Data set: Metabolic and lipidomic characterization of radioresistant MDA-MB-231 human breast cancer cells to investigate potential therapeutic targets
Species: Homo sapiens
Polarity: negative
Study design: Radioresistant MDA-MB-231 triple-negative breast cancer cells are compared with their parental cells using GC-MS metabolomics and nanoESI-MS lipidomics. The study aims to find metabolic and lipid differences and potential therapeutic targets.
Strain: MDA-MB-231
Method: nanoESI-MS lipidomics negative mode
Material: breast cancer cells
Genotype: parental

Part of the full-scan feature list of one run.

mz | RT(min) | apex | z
1055.1 | 0.46 | 1.8e3 | -
762.9 | 0.46 | 1.5e3 | -
777.7 | 0.46 | 1.5e3 | -
1086.3 | 0.46 | 1.5e3 | -
598.2 | 0.47 | 3.3e3 | -
512.1 | 0.47 | 2.9e3 | -
1089.3 | 0.47 | 2.5e3 | 1
1062.7 | 0.47 | 2.4e3 | -
623.1 | 0.47 | 2.3e3 | -
1061.0 | 0.47 | 1.9e3 | -
1030.0 | 0.47 | 1.8e3 | -
1096.8 | 0.47 | 1.8e3 | -
659.2 | 0.47 | 1.5e3 | -
572.4 | 0.47 | 1.5e3 | -
903.4 | 0.47 | 1.4e3 | -
613.0 | 0.47 | 4.2e3 | -
534.0 | 0.47 | 3.8e3 | -
1067.6 | 0.47 | 3.3e3 | -
621.2 | 0.47 | 2.2e3 | -
621.8 | 0.47 | 1.8e3 | -
849.7 | 0.47 | 1.8e3 | -
777.5 | 0.47 | 1.7e3 | -
817.8 | 0.47 | 1.7e3 | -
1015.6 | 0.47 | 1.6e3 | -
830.2 | 0.47 | 1.3e3 | -
614.0 | 0.47 | 3.8e3 | -
831.9 | 0.47 | 2.7e3 | -
553.1 | 0.47 | 2.3e3 | -
483.2 | 0.47 | 1.9e3 | -
1010.7 | 0.47 | 1.8e3 | -
1076.7 | 0.47 | 1.8e3 | -
604.3 | 0.47 | 1.7e3 | -
1084.8 | 0.47 | 1.6e3 | -
620.3 | 0.47 | 1.6e3 | -
1044.1 | 0.47 | 1.6e3 | -
888.7 | 0.47 | 4.1e3 | -
790.6 | 0.47 | 3.8e3 | 1
600.1 | 0.47 | 3.7e3 | -
791.4 | 0.47 | 3.4e3 | -
844.5 | 0.47 | 2.9e3 | -
716.6 | 0.47 | 2.5e3 | -
762.7 | 0.47 | 2.4e3 | -
1030.4 | 0.47 | 1.8e3 | -
642.8 | 0.47 | 1.8e3 | -
1033.0 | 0.47 | 1.5e3 | -
507.0 | 0.47 | 2.8e3 | -
507.0 | 0.47 | 2.4e3 | -
666.2 | 0.47 | 1.9e3 | -
649.4 | 0.47 | 1.8e3 | -
605.5 | 0.47 | 1.4e3 | -
552.2 | 0.48 | 3.9e3 | -
861.8 | 0.48 | 3.7e3 | -
804.4 | 0.48 | 3.1e3 | -
631.1 | 0.48 | 3.1e3 | -
569.5 | 0.48 | 2.5e3 | -
1061.5 | 0.48 | 2.4e3 | -
794.4 | 0.48 | 2.1e3 | -
648.2 | 0.48 | 2.1e3 | -
812.1 | 0.48 | 2.1e3 | 1
666.3 | 0.48 | 1.9e3 | -
861.0 | 0.48 | 1.9e3 | -
1058.2 | 0.48 | 1.7e3 | -
840.4 | 0.48 | 1.7e3 | -
1090.9 | 0.48 | 1.6e3 | -
630.3 | 0.48 | 3.1e3 | -
1039.2 | 0.48 | 2.5e3 | -
859.5 | 0.48 | 2.1e3 | -
601.2 | 0.48 | 2.1e3 | -
865.6 | 0.48 | 2.1e3 | -
873.8 | 0.48 | 2.1e3 | -
648.3 | 0.48 | 1.9e3 | -
1046.8 | 0.48 | 1.7e3 | -
643.5 | 0.48 | 1.7e3 | -
861.7 | 0.48 | 4.1e3 | -
783.8 | 0.48 | 3.6e3 | -
1065.9 | 0.48 | 3.6e3 | -
776.6 | 0.48 | 2.8e3 | -
635.0 | 0.48 | 2.6e3 | -
1088.2 | 0.48 | 2.3e3 | -
838.8 | 0.48 | 2.3e3 | -
722.6 | 0.48 | 2.3e3 | -
813.7 | 0.48 | 2.2e3 | -
484.3 | 0.48 | 2.1e3 | -
643.2 | 0.48 | 2.1e3 | -
766.6 | 0.48 | 2.0e3 | -
1054.6 | 0.48 | 2.0e3 | -
624.5 | 0.48 | 2.0e3 | -
1015.1 | 0.48 | 1.9e3 | -
1043.6 | 0.48 | 1.9e3 | -
1083.6 | 0.48 | 1.7e3 | -
1112.1 | 0.48 | 1.4e3 | -
576.2 | 0.48 | 4.2e3 | -
834.5 | 0.48 | 4.1e3 | -
579.2 | 0.48 | 3.8e3 | -
615.2 | 0.48 | 3.5e3 | -
718.4 | 0.48 | 3.4e3 | -
750.6 | 0.48 | 3.2e3 | -
549.2 | 0.48 | 2.8e3 | -
1044.5 | 0.48 | 2.4e3 | -
844.2 | 0.48 | 2.3e3 | -
622.4 | 0.48 | 2.2e3 | -
846.4 | 0.48 | 2.0e3 | -
654.3 | 0.48 | 1.9e3 | -
1035.7 | 0.48 | 1.6e3 | -
1066.5 | 0.49 | 3.2e3 | -
533.1 | 0.49 | 3.1e3 | -
805.7 | 0.49 | 3.1e3 | -
820.5 | 0.49 | 3.0e3 | -
1034.0 | 0.49 | 1.6e3 | -
645.1 | 0.49 | 1.5e3 | -
1091.4 | 0.49 | 1.5e3 | 1
1109.7 | 0.49 | 1.4e3 | -
821.6 | 0.49 | 3.5e3 | -
552.0 | 0.49 | 3.2e3 | -
721.7 | 0.49 | 2.7e3 | -
1060.6 | 0.49 | 2.7e3 | -
842.1 | 0.49 | 2.4e3 | -
1058.6 | 0.49 | 2.3e3 | -
655.0 | 0.49 | 2.3e3 | -
619.1 | 0.49 | 2.1e3 | -
840.3 | 0.49 | 2.0e3 | 1
1069.9 | 0.49 | 1.8e3 | 1
1113.4 | 0.49 | 1.8e3 | -
794.7 | 0.49 | 1.7e3 | -
482.9 | 0.49 | 1.2e3 | -
864.6 | 0.49 | 3.9e3 | -
593.5 | 0.49 | 3.9e3 | -
569.2 | 0.49 | 3.5e3 | -
836.1 | 0.49 | 3.2e3 | -
626.2 | 0.49 | 3.2e3 | -
621.3 | 0.49 | 2.6e3 | -
845.5 | 0.49 | 2.6e3 | -
554.2 | 0.49 | 2.5e3 | -
778.5 | 0.49 | 2.3e3 | -
650.1 | 0.49 | 1.8e3 | -
1056.4 | 0.49 | 1.8e3 | -
742.6 | 0.49 | 1.8e3 | -
601.9 | 0.49 | 1.8e3 | -
872.6 | 0.49 | 1.8e3 | -
636.5 | 0.49 | 1.7e3 | -
875.5 | 0.49 | 1.3e3 | -
510.6 | 0.49 | 3.6e3 | -
614.3 | 0.49 | 3.1e3 | -
1014.6 | 0.49 | 2.9e3 | -
1064.5 | 0.49 | 2.5e3 | -
1090.5 | 0.49 | 2.4e3 | -
732.3 | 0.49 | 2.4e3 | -
637.0 | 0.49 | 2.1e3 | -
1036.0 | 0.49 | 2.1e3 | -
404.2 | 0.49 | 2.0e3 | -
890.6 | 0.49 | 1.9e3 | -
655.3 | 0.49 | 1.8e3 | -
620.7 | 0.49 | 1.6e3 | -
601.4 | 0.49 | 1.4e3 | -
780.5 | 0.49 | 1.3e3 | -
805.4 | 0.49 | 3.6e3 | -
591.5 | 0.49 | 3.5e3 | -
1031.3 | 0.49 | 2.1e3 | 1
620.0 | 0.49 | 2.0e3 | -
738.6 | 0.49 | 1.9e3 | -
869.4 | 0.49 | 1.8e3 | -
723.6 | 0.49 | 1.8e3 | -
657.0 | 0.49 | 1.6e3 | -
765.4 | 0.49 | 1.5e3 | -
829.4 | 0.49 | 1.5e3 | -
653.9 | 0.49 | 1.3e3 | -
1044.8 | 0.49 | 1.3e3 | -
836.7 | 0.50 | 4.1e3 | 1
559.9 | 0.50 | 3.6e3 | -
549.0 | 0.50 | 2.7e3 | -
639.6 | 0.50 | 2.7e3 | -
548.1 | 0.50 | 2.3e3 | -
1098.5 | 0.50 | 2.1e3 | -
722.8 | 0.50 | 2.1e3 | -
507.4 | 0.50 | 2.0e3 | -
674.9 | 0.50 | 1.9e3 | -
763.5 | 0.50 | 1.7e3 | -
1095.0 | 0.50 | 1.6e3 | -
1089.2 | 0.50 | 1.4e3 | -
615.3 | 0.50 | 3.1e3 | -
818.0 | 0.50 | 2.6e3 | -
1042.1 | 0.50 | 2.5e3 | -
484.1 | 0.50 | 2.2e3 | -
1064.7 | 0.50 | 2.1e3 | -
1085.9 | 0.50 | 2.0e3 | -
986.6 | 0.50 | 1.9e3 | -
1069.2 | 0.50 | 1.9e3 | -
634.7 | 0.50 | 1.8e3 | -
850.5 | 0.50 | 1.6e3 | -
1112.5 | 0.50 | 1.6e3 | -
732.8 | 0.50 | 1.6e3 | -
1097.8 | 0.50 | 1.6e3 | -
677.1 | 0.50 | 1.5e3 | -
666.2 | 0.50 | 3.3e3 | -
767.7 | 0.50 | 2.8e3 | -
745.5 | 0.50 | 2.6e3 | -
523.1 | 0.50 | 2.2e3 | -
751.5 | 0.50 | 2.0e3 | -
862.4 | 0.50 | 1.8e3 | -
1091.7 | 0.50 | 1.8e3 | -
